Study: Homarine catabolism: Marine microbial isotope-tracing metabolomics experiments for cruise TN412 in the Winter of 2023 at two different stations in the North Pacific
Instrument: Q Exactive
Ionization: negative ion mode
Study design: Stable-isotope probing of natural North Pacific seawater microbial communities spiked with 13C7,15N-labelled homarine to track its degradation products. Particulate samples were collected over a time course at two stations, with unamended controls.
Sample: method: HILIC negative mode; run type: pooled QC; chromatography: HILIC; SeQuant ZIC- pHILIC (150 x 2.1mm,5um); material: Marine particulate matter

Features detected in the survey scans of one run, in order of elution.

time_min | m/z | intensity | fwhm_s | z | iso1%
22.78 | 143.071 | 4.1e4 | 10 | - | -
22.78 | 100.039 | 2.8e4 | 15 | - | -
22.81 | 212.018 | 4.0e4 | 46 | - | -
22.81 | 84.019 | 3.9e4 | 7 | - | -
22.83 | 160.964 | 5.0e4 | 36 | - | -
22.83 | 78.918 | 4.2e4 | 21 | - | -
22.83 | 254.932 | 3.1e4 | 9 | - | -
22.83 | 150.030 | 2.8e4 | 8 | - | -
22.85 | 92.049 | 1.5e5 | 62 | - | -
22.85 | 61.003 | 9.2e4 | 14 | - | -
22.86 | 122.035 | 1.1e5 | 6 | - | -
22.86 | 138.066 | 4.4e4 | 12 | - | -
22.86 | 196.935 | 3.8e4 | 35 | - | -
22.86 | 238.891 | 3.3e4 | 14 | - | -
22.86 | 300.905 | 3.2e4 | 19 | - | -
22.86 | 133.040 | 2.7e4 | 9 | - | -
22.86 | 112.039 | 2.5e4 | 7 | - | -
22.86 | 124.080 | 2.5e4 | 10 | - | -
22.88 | 100.985 | 2.3e5 | 242 | - | -
22.88 | 294.904 | 9.9e4 | 9 | - | -
22.88 | 144.975 | 3.2e4 | 19 | - | -
22.88 | 227.058 | 3.0e4 | 13 | - | -
22.88 | 246.930 | 2.2e4 | 10 | - | -
22.89 | 136.051 | 1.1e5 | 16 | - | -
22.89 | 91.039 | 3.0e4 | 8 | - | -
22.89 | 139.937 | 2.6e4 | 15 | - | -
22.91 | 61.010 | 3.6e4 | 12 | - | -
22.91 | 215.009 | 3.1e4 | 9 | - | -
22.93 | 124.051 | 5.7e4 | 21 | - | -
22.96 | 156.908 | 9.2e4 | 21 | - | -
22.96 | 228.070 | 2.4e4 | 12 | - | -
22.97 | 212.015 | 2.0e4 | 10 | - | -
22.99 | 134.035 | 1.5e5 | 17 | - | -
22.99 | 110.035 | 1.0e5 | 8 | - | -
22.99 | 61.036 | 8.0e4 | 33 | - | -
22.99 | 171.067 | 4.7e4 | 36 | - | -
22.99 | 84.019 | 4.4e4 | 9 | - | -
22.99 | 110.043 | 4.3e4 | 10 | - | -
22.99 | 138.030 | 3.8e4 | 14 | - | -
22.99 | 144.056 | 3.7e4 | 9 | - | -
22.99 | 135.030 | 2.1e4 | 9 | - | -
23.00 | 159.067 | 6.3e4 | 21 | - | -
23.00 | 61.004 | 5.4e4 | 8 | - | -
23.00 | 157.051 | 4.6e4 | 29 | - | -
23.00 | 133.040 | 4.1e4 | 8 | - | -
23.00 | 164.046 | 3.9e4 | 17 | - | -
23.00 | 177.078 | 3.5e4 | 22 | - | -
23.00 | 237.124 | 3.2e4 | 12 | - | -
23.00 | 146.024 | 3.0e4 | 6 | - | -
23.02 | 160.909 | 4.0e4 | 24 | - | -
23.05 | 173.046 | 3.5e4 | 5 | - | -
23.05 | 135.055 | 3.0e4 | 7 | - | -
23.05 | 101.035 | 2.8e4 | 8 | - | -
23.05 | 99.044 | 2.2e4 | 6 | - | -
23.07 | 80.916 | 5.2e4 | 92 | - | -
23.07 | 123.019 | 4.5e4 | 9 | - | -
23.08 | 122.035 | 1.6e5 | 11 | - | -
23.08 | 61.017 | 1.0e5 | 16 | - | -
23.08 | 148.112 | 4.3e4 | 78 | - | -
23.08 | 150.030 | 3.4e4 | 11 | - | -
23.10 | 61.017 | 8.0e4 | 9 | - | -
23.10 | 190.918 | 4.1e4 | 19 | - | -
23.10 | 71.013 | 3.7e4 | 10 | - | -
23.12 | 212.877 | 3.0e4 | 14 | - | -
23.12 | 228.940 | 2.7e4 | 16 | - | -
23.12 | 157.909 | 2.2e4 | 6 | - | -
23.15 | 196.935 | 3.2e4 | 10 | - | -
23.16 | 168.960 | 1.6e5 | 50 | - | -
23.16 | 156.939 | 2.8e4 | 9 | - | -
23.18 | 172.970 | 1.3e5 | 111 | - | -
23.18 | 74.993 | 1.1e5 | 65 | - | -
23.18 | 226.922 | 2.6e4 | 16 | - | -
23.19 | 199.170 | 3.1e4 | 6 | - | -
23.19 | 234.957 | 2.5e4 | 5 | - | -
23.21 | 101.060 | 1.7e5 | 134 | - | -
23.21 | 180.958 | 6.4e4 | 58 | - | -
23.21 | 152.983 | 6.2e4 | 33 | - | -
23.21 | 322.863 | 3.2e4 | 11 | - | -
23.23 | 61.027 | 6.4e4 | 27 | - | -
23.23 | 176.941 | 5.4e4 | 48 | - | -
23.23 | 143.071 | 3.0e4 | 17 | - | -
23.23 | 238.891 | 2.9e4 | 6 | - | -
23.23 | 114.933 | 2.3e4 | 8 | - | -
23.24 | 194.952 | 1.0e5 | 175 | - | -
23.24 | 256.891 | 6.9e4 | 22 | - | -
23.24 | 80.012 | 3.1e4 | 14 | - | -
23.26 | 134.985 | 9.1e4 | 61 | - | -
23.26 | 190.943 | 7.8e4 | 40 | - | -
23.27 | 187.062 | 1.9e5 | 7 | - | -
23.27 | 151.051 | 1.5e5 | 8 | - | -
23.27 | 146.071 | 1.2e5 | 7 | - | -
23.27 | 134.071 | 1.1e5 | 6 | - | -
23.27 | 190.073 | 1.0e5 | 8 | - | -
23.27 | 184.062 | 7.2e4 | 6 | - | -
23.27 | 173.083 | 7.0e4 | 7 | - | -
23.27 | 300.905 | 6.2e4 | 37 | - | -
23.29 | 138.030 | 2.8e5 | 7 | - | -
23.29 | 133.051 | 2.7e5 | 7 | - | -
23.29 | 162.067 | 2.7e5 | 7 | - | -
23.29 | 160.051 | 2.5e5 | 7 | - | -
23.29 | 133.040 | 2.3e5 | 6 | - | -
23.29 | 138.066 | 2.3e5 | 7 | - | -
23.29 | 146.035 | 2.1e5 | 7 | - | -
23.29 | 123.019 | 2.1e5 | 7 | - | -
23.29 | 84.019 | 2.0e5 | 7 | - | -
23.29 | 171.067 | 2.0e5 | 7 | - | -
23.29 | 147.067 | 2.0e5 | 7 | - | -
23.29 | 127.050 | 1.9e5 | 7 | - | -
23.29 | 177.078 | 1.8e5 | 7 | - | -
23.29 | 178.062 | 1.8e5 | 7 | - | -
23.29 | 189.078 | 1.8e5 | 7 | - | -
23.29 | 179.057 | 1.6e5 | 7 | - | -
23.29 | 72.008 | 1.4e5 | 7 | - | -
23.29 | 89.013 | 1.4e5 | 6 | - | -
23.29 | 100.003 | 1.4e5 | 7 | - | -
23.29 | 135.055 | 1.4e5 | 9 | - | -
23.29 | 205.073 | 1.4e5 | 6 | - | -
23.29 | 104.024 | 1.3e5 | 5 | - | -
23.29 | 96.056 | 1.2e5 | 8 | - | -
23.29 | 97.003 | 1.2e5 | 6 | - | -
23.29 | 151.062 | 1.2e5 | 7 | - | -
23.29 | 155.045 | 1.1e5 | 7 | - | -
23.29 | 168.041 | 1.1e5 | 5 | - | -
23.29 | 201.078 | 9.4e4 | 6 | - | -
23.29 | 188.057 | 9.3e4 | 5 | - | -
23.29 | 172.062 | 9.0e4 | 7 | - | -
23.29 | 101.035 | 8.7e4 | 9 | - | -
23.29 | 177.041 | 8.5e4 | 8 | - | -
23.29 | 115.029 | 7.5e4 | 6 | - | -
23.29 | 117.045 | 6.0e4 | 6 | - | -
23.29 | 203.094 | 5.9e4 | 4 | - | -
23.29 | 228.089 | 5.8e4 | 5 | - | -
23.30 | 164.046 | 2.8e5 | 7 | - | -
23.30 | 111.055 | 2.6e5 | 7 | - | -
23.30 | 82.040 | 2.6e5 | 7 | - | -
23.30 | 94.029 | 2.6e5 | 7 | - | -
23.30 | 114.019 | 2.5e5 | 7 | - | -
23.30 | 159.067 | 2.2e5 | 7 | - | -
23.30 | 166.062 | 2.2e5 | 7 | - | -
23.30 | 139.050 | 2.2e5 | 7 | - | -
23.30 | 150.030 | 2.2e5 | 7 | - | -
23.30 | 116.024 | 2.1e5 | 7 | - | -
23.30 | 67.029 | 2.1e5 | 7 | - | -
23.30 | 173.046 | 1.9e5 | 7 | - | -
23.30 | 98.035 | 1.9e5 | 7 | - | -
23.30 | 157.051 | 1.9e5 | 7 | - | -
23.30 | 110.024 | 1.9e5 | 6 | - | -
23.30 | 94.004 | 1.8e5 | 5 | - | -
23.30 | 112.039 | 1.8e5 | 5 | - | -
23.30 | 120.019 | 1.7e5 | 7 | - | -
23.30 | 72.992 | 1.6e5 | 7 | - | -
23.30 | 76.987 | 1.6e5 | 5 | - | -
23.30 | 135.030 | 1.6e5 | 7 | - | -
23.30 | 85.003 | 1.4e5 | 6 | - | -
23.30 | 141.030 | 1.4e5 | 7 | - | -
23.30 | 84.008 | 1.3e5 | 8 | - | -
23.30 | 137.046 | 1.3e5 | 6 | - | -
23.30 | 176.046 | 1.2e5 | 9 | - | -
23.30 | 154.061 | 1.2e5 | 7 | - | -
23.30 | 129.030 | 1.2e5 | 6 | - | -
23.30 | 108.056 | 1.1e5 | 5 | - | -
23.30 | 193.073 | 1.1e5 | 6 | - | -
23.30 | 76.003 | 1.1e5 | 6 | - | -
23.30 | 174.067 | 1.1e5 | 6 | - | -
23.30 | 135.019 | 1.0e5 | 8 | - | -
23.30 | 186.078 | 1.0e5 | 7 | - | -
23.30 | 149.035 | 1.0e5 | 6 | - | -
23.30 | 117.019 | 9.8e4 | 11 | - | -
23.30 | 126.019 | 9.2e4 | 5 | - | -
23.30 | 165.041 | 9.0e4 | 7 | - | -
23.30 | 102.019 | 8.9e4 | 8 | - | -
23.30 | 116.034 | 8.4e4 | 5 | - | -
23.30 | 182.057 | 8.2e4 | 8 | - | -
23.30 | 198.078 | 8.1e4 | 8 | - | -
23.30 | 127.014 | 7.6e4 | 5 | - | -
23.30 | 203.057 | 7.5e4 | 5 | - | -
23.30 | 94.040 | 7.5e4 | 8 | - | -
23.30 | 139.014 | 7.1e4 | 5 | - | -
23.30 | 191.093 | 6.9e4 | 5 | - | -
23.30 | 73.016 | 6.9e4 | 5 | - | -
23.30 | 168.077 | 6.8e4 | 5 | - | -
23.30 | 115.014 | 6.8e4 | 7 | - | -
23.30 | 112.003 | 6.8e4 | 5 | - | -
23.30 | 172.051 | 6.6e4 | 5 | - | -
23.30 | 159.030 | 6.6e4 | 8 | - | -
23.30 | 167.046 | 6.5e4 | 6 | - | -
23.30 | 93.045 | 6.5e4 | 4 | - | -
23.30 | 185.046 | 6.4e4 | 6 | - | -
23.30 | 218.068 | 6.3e4 | 5 | - | -
23.30 | 161.083 | 6.3e4 | 5 | - | -
23.30 | 115.050 | 6.3e4 | 10 | - | -
23.30 | 112.051 | 5.6e4 | 5 | - | -
23.30 | 156.056 | 5.4e4 | 6 | - | -
23.30 | 165.077 | 5.4e4 | 10 | - | -
23.30 | 181.073 | 5.2e4 | 5 | - | -
23.30 | 221.068 | 5.2e4 | 4 | - | -
23.30 | 148.961 | 5.1e4 | 17 | - | -
23.30 | 170.056 | 4.9e4 | 5 | - | -
23.30 | 119.035 | 4.6e4 | 10 | - | -
23.30 | 226.921 | 3.3e4 | 8 | - | -
23.32 | 161.046 | 2.4e5 | 7 | - | -
23.32 | 191.057 | 1.4e5 | 7 | - | -
23.32 | 202.073 | 1.3e5 | 9 | - | -
23.32 | 126.030 | 1.3e5 | 7 | - | -
23.32 | 216.089 | 9.3e4 | 10 | - | -
23.32 | 180.077 | 7.5e4 | 5 | - | -
23.32 | 123.030 | 6.4e4 | 5 | - | -
23.32 | 124.014 | 6.0e4 | 11 | - | -
23.32 | 180.041 | 6.0e4 | 10 | - | -
23.32 | 135.067 | 5.6e4 | 6 | - | -
23.32 | 217.073 | 5.6e4 | 5 | - | -
23.32 | 199.062 | 5.4e4 | 5 | - | -
23.32 | 99.055 | 5.4e4 | 4 | - | -
23.32 | 147.056 | 5.3e4 | 7 | - | -
23.32 | 164.939 | 5.2e4 | 14 | - | -
23.32 | 208.953 | 4.9e4 | 28 | - | -
23.34 | 120.971 | 2.8e5 | 101 | - | -
23.34 | 222.915 | 1.6e5 | 156 | - | -
23.34 | 154.972 | 1.2e5 | 61 | - | -
23.34 | 87.019 | 1.1e5 | 8 | - | -
23.34 | 88.003 | 4.4e4 | 9 | - | -
23.34 | 156.948 | 3.4e4 | 16 | - | -
23.39 | 100.985 | 1.7e5 | 17 | - | -
23.39 | 143.071 | 3.1e4 | 10 | - | -
23.40 | 148.961 | 3.8e4 | 13 | - | -
23.40 | 118.941 | 3.3e4 | 14 | - | -
23.42 | 254.932 | 4.0e4 | 14 | - | -
23.42 | 268.933 | 2.6e4 | 7 | - | -
23.43 | 140.965 | 4.8e4 | 24 | - | -
23.43 | 238.892 | 3.6e4 | 8 | - | -
23.46 | 61.027 | 7.2e4 | 25 | - | -
23.48 | 214.082 | 1.5e5 | 17 | - | -
23.50 | 154.959 | 1.2e5 | 206 | - | -
23.50 | 123.030 | 2.4e4 | 7 | - | -
23.51 | 246.930 | 3.1e4 | 9 | - | -
23.51 | 95.979 | 2.5e4 | 6 | - | -
23.51 | 198.078 | 2.3e4 | 8 | - | -
23.53 | 176.941 | 6.8e4 | 16 | - | -
23.55 | 283.630 | 4.0e4 | 33 | - | -
23.55 | 226.922 | 3.5e4 | 10 | - | -
23.55 | 93.017 | 3.2e4 | 11 | - | -
23.55 | 116.079 | 2.4e4 | 7 | - | -
23.56 | 199.170 | 3.4e4 | 18 | - | -
23.56 | 208.953 | 3.1e4 | 10 | - | -
23.56 | 135.067 | 3.1e4 | 7 | - | -
23.58 | 194.964 | 6.7e4 | 61 | - | -
23.58 | 78.958 | 6.5e4 | 54 | - | -
23.58 | 146.024 | 4.5e4 | 21 | - | -
23.58 | 114.933 | 3.1e4 | 12 | - | -
23.58 | 108.044 | 3.0e4 | 6 | - | -
23.58 | 276.901 | 2.6e4 | 6 | - | -
23.59 | 283.265 | 5.9e4 | 27 | - | -
23.61 | 91.039 | 4.7e4 | 10 | - | -
23.61 | 234.945 | 4.2e4 | 40 | - | -
23.63 | 94.038 | 2.7e4 | 5 | - | -
23.63 | 99.044 | 2.2e4 | 7 | - | -
23.64 | 169.098 | 6.2e4 | 35 | - | -
23.64 | 124.038 | 3.7e4 | 13 | - | -
23.66 | 61.004 | 4.0e4 | 6 | - | -
23.66 | 212.877 | 3.9e4 | 6 | - | -
23.66 | 240.950 | 2.9e4 | 5 | - | -
23.66 | 109.941 | 2.8e4 | 7 | - | -
23.66 | 98.966 | 2.7e4 | 7 | - | -
23.67 | 172.051 | 3.8e4 | 7 | - | -
23.69 | 204.913 | 3.8e4 | 12 | - | -
23.69 | 211.278 | 3.4e4 | 24 | - | -
23.69 | 103.039 | 2.7e4 | 6 | - | -
23.70 | 88.003 | 4.8e4 | 12 | - | -
23.72 | 200.957 | 1.1e5 | 56 | - | -
23.75 | 117.019 | 6.1e4 | 11 | - | -
23.77 | 171.138 | 6.7e4 | 40 | - | -
23.77 | 308.883 | 4.0e4 | 6 | - | -
23.77 | 199.170 | 3.5e4 | 5 | - | -
23.78 | 328.880 | 9.4e4 | 23 | - | -
23.78 | 288.887 | 5.6e4 | 12 | - | -
23.78 | 169.051 | 3.0e4 | 8 | - | -
23.80 | 372.894 | 9.4e4 | 17 | - | -
23.80 | 434.844 | 8.1e4 | 16 | - | -
23.80 | 96.044 | 4.7e4 | 19 | - | -
23.81 | 61.998 | 1.1e5 | 29 | - | -
23.81 | 192.077 | 8.8e4 | 20 | - | -
23.81 | 174.030 | 5.1e4 | 11 | - | -
23.81 | 103.029 | 3.4e4 | 8 | - | -
23.83 | 141.030 | 2.4e5 | 10 | - | -
23.83 | 102.019 | 1.3e5 | 13 | - | -
23.83 | 99.055 | 1.0e5 | 23 | - | -
23.83 | 144.019 | 5.3e4 | 12 | - | -
23.83 | 151.039 | 3.9e4 | 31 | - | -
23.84 | 84.020 | 2.0e5 | 6 | - | -
23.84 | 61.017 | 1.4e5 | 15 | - | -
23.84 | 191.093 | 6.4e4 | 24 | - | -
23.84 | 77.013 | 4.3e4 | 5 | - | -
23.86 | 156.908 | 4.6e4 | 7 | - | -
23.87 | 394.851 | 1.1e5 | 19 | - | -
23.87 | 332.901 | 6.8e4 | 24 | - | -
23.87 | 346.889 | 6.1e4 | 8 | - | -
23.87 | 184.062 | 4.8e4 | 15 | - | -
23.87 | 171.041 | 4.1e4 | 9 | - | -
23.89 | 133.059 | 6.8e4 | 22 | - | -
23.89 | 306.922 | 5.4e4 | 18 | - | -
23.89 | 140.054 | 4.0e4 | 7 | - | -
23.89 | 159.040 | 3.7e4 | 6 | - | -
23.91 | 174.041 | 4.9e4 | 15 | - | -
23.92 | 389.872 | 4.9e4 | 6 | - | -
23.92 | 439.864 | 4.3e4 | 7 | - | -
23.94 | 500.816 | 9.0e4 | 12 | - | -
23.95 | 344.878 | 1.9e5 | 16 | - | -
23.95 | 117.020 | 1.2e5 | 8 | - | -
23.95 | 450.842 | 1.1e5 | 9 | - | -
23.95 | 203.094 | 9.5e4 | 15 | - | -
23.95 | 386.881 | 8.5e4 | 9 | - | -
23.95 | 333.899 | 5.0e4 | 11 | - | -
23.95 | 162.078 | 4.6e4 | 14 | - | -
23.97 | 291.896 | 1.5e5 | 12 | - | -
23.97 | 311.892 | 1.3e5 | 9 | - | -
23.97 | 146.072 | 1.0e5 | 28 | - | -
23.97 | 438.866 | 8.4e4 | 9 | - | -
23.97 | 503.825 | 7.5e4 | 9 | - | -
23.97 | 399.871 | 7.4e4 | 11 | - | -
23.97 | 119.060 | 7.3e4 | 19 | - | -
23.97 | 135.067 | 6.9e4 | 25 | - | -
23.97 | 523.821 | 6.6e4 | 8 | - | -
23.97 | 199.062 | 6.5e4 | 23 | - | -
23.98 | 189.078 | 2.6e5 | 31 | - | -
23.98 | 226.054 | 2.3e5 | 91 | - | -
23.98 | 97.003 | 2.0e5 | 32 | - | -
23.98 | 120.971 | 2.0e5 | 21 | - | -
23.98 | 104.024 | 1.8e5 | 11 | - | -
23.98 | 147.067 | 1.8e5 | 27 | - | -
23.98 | 115.014 | 1.7e5 | 22 | - | -
23.98 | 397.860 | 1.6e5 | 8 | - | -
23.98 | 71.013 | 1.5e5 | 33 | - | -
23.98 | 124.014 | 1.4e5 | 22 | - | -
23.98 | 132.019 | 1.3e5 | 14 | - | -
23.98 | 417.857 | 1.3e5 | 10 | - | -
23.98 | 156.041 | 1.2e5 | 24 | - | -
23.98 | 364.874 | 1.2e5 | 11 | - | -
23.98 | 180.041 | 1.2e5 | 24 | - | -
23.98 | 147.030 | 1.2e5 | 30 | - | -
23.98 | 123.030 | 1.2e5 | 28 | - | -
23.98 | 194.057 | 1.1e5 | 17 | - | -
23.98 | 109.003 | 1.1e5 | 20 | - | -
23.98 | 538.821 | 8.5e4 | 9 | - | -
23.98 | 83.000 | 7.1e4 | 22 | - | -
23.98 | 110.037 | 6.4e4 | 9 | - | -
23.98 | 106.016 | 6.3e4 | 15 | - | -
23.98 | 198.078 | 6.3e4 | 15 | - | -
23.98 | 148.062 | 6.3e4 | 7 | - | -
23.98 | 157.011 | 5.9e4 | 14 | - | -
23.98 | 61.988 | 5.8e4 | 8 | - | -
23.98 | 505.836 | 5.5e4 | 7 | - | -
23.98 | 144.029 | 5.1e4 | 15 | - | -
23.98 | 167.065 | 5.1e4 | 6 | - | -
23.98 | 109.023 | 5.1e4 | 5 | - | -
23.98 | 112.027 | 4.8e4 | 9 | - | -
24.00 | 138.066 | 2.7e5 | 36 | - | -
24.00 | 179.057 | 2.7e5 | 26 | - | -
24.00 | 135.019 | 2.6e5 | 17 | - | -
24.00 | 102.019 | 2.0e5 | 13 | - | -
24.00 | 153.030 | 2.0e5 | 19 | - | -
24.00 | 149.035 | 1.9e5 | 34 | - | -
24.00 | 101.035 | 1.9e5 | 25 | - | -
24.00 | 182.057 | 1.8e5 | 30 | - | -
24.00 | 89.013 | 1.8e5 | 35 | - | -
24.00 | 135.055 | 1.8e5 | 23 | - | -
24.00 | 112.003 | 1.7e5 | 25 | - | -
24.00 | 190.062 | 1.3e5 | 9 | - | -
24.00 | 174.067 | 1.1e5 | 22 | - | -
24.00 | 159.030 | 1.1e5 | 19 | - | -
24.00 | 165.030 | 1.1e5 | 15 | - | -
24.00 | 209.068 | 1.0e5 | 12 | - | -
24.00 | 216.089 | 9.5e4 | 24 | - | -
24.00 | 217.073 | 9.1e4 | 24 | - | -
24.00 | 221.068 | 8.8e4 | 17 | - | -
24.00 | 173.083 | 8.7e4 | 26 | - | -
24.00 | 153.066 | 8.7e4 | 21 | - | -
24.00 | 226.073 | 8.2e4 | 9 | - | -
24.00 | 189.041 | 8.1e4 | 26 | - | -
24.00 | 419.867 | 7.2e4 | 11 | - | -
24.00 | 130.014 | 7.1e4 | 18 | - | -
24.00 | 195.052 | 7.0e4 | 23 | - | -
24.00 | 176.082 | 6.8e4 | 14 | - | -
24.00 | 220.084 | 6.7e4 | 23 | - | -
24.00 | 228.089 | 6.6e4 | 13 | - | -
24.00 | 156.056 | 6.5e4 | 22 | - | -
24.00 | 576.803 | 6.0e4 | 8 | - | -
24.00 | 103.003 | 5.8e4 | 23 | - | -
24.00 | 179.046 | 4.1e4 | 9 | - | -
24.00 | 124.084 | 3.6e4 | 13 | - | -
24.02 | 133.051 | 2.9e5 | 35 | - | -
24.02 | 100.003 | 2.9e5 | 15 | - | -
24.02 | 116.024 | 2.7e5 | 22 | - | -
24.02 | 159.067 | 2.6e5 | 24 | - | -
24.02 | 94.004 | 2.6e5 | 27 | - | -
24.02 | 155.045 | 2.5e5 | 18 | - | -
24.02 | 151.051 | 2.3e5 | 27 | - | -
24.02 | 193.073 | 2.3e5 | 25 | - | -
24.02 | 173.046 | 2.3e5 | 22 | - | -
24.02 | 191.057 | 2.2e5 | 42 | - | -
24.02 | 176.046 | 2.2e5 | 24 | - | -
